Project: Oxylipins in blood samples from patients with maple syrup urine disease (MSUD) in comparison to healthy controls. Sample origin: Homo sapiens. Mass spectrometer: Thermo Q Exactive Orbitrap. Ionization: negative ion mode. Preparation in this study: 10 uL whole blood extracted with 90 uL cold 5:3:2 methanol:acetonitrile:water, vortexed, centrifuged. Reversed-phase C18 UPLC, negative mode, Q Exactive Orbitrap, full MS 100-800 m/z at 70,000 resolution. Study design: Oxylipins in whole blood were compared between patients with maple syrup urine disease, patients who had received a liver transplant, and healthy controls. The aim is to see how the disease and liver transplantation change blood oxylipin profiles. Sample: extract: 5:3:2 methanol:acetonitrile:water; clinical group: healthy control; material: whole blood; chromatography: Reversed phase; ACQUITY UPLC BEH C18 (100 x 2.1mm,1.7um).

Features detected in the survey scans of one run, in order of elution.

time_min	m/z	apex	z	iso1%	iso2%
1.98	232.101	6.1e4	-	-	-
1.98	116.924	5.3e4	-	-	-
1.99	216.106	2.8e5	-	-	-
1.99	172.116	2.3e5	-	-	-
1.99	248.133	1.3e5	-	-	-
1.99	263.096	1.2e5	-	-	-
1.99	469.140	8.4e4	-	-	-
1.99	165.836	7.1e4	-	-	-
1.99	284.094	6.2e4	-	-	-
1.99	120.011	5.8e4	-	-	-
1.99	692.308	5.8e4	-	-	-
1.99	199.006	2.5e5	-	-	-
1.99	228.088	1.4e5	-	-	-
1.99	469.208	6.0e4	-	-	-
1.99	227.092	5.5e4	-	-	-
2.00	136.893	9.2e4	-	-	-
2.00	114.055	7.1e4	-	-	-
2.00	632.205	6.5e4	-	-	-
2.00	489.179	7.4e4	-	-	-
2.01	518.218	3.5e5	-	-	-
2.01	273.125	1.4e5	-	-	-
2.01	152.034	4.2e5	-	-	-
2.01	499.187	2.7e5	1	24	-
2.01	450.192	1.7e5	-	-	-
2.01	242.997	7.6e4	-	-	-
2.02	112.998	6.0e4	-	-	-
2.04	211.108	6.1e4	-	-	-
2.04	590.193	5.6e4	-	-	-
2.04	328.059	1.3e5	-	-	-
2.04	306.060	9.2e4	-	-	-
2.04	532.197	8.6e4	-	-	-
2.04	232.059	5.7e4	-	-	-
2.05	227.129	4.9e5	1	14	-
2.05	135.049	1.6e5	-	-	-
2.05	245.097	1.4e5	-	-	-
2.05	443.228	6.8e4	-	-	-
2.05	626.295	5.7e4	-	-	-
2.06	343.140	2.7e5	1	19	-
2.06	444.182	7.0e4	-	-	-
2.07	514.186	1.9e5	-	-	-
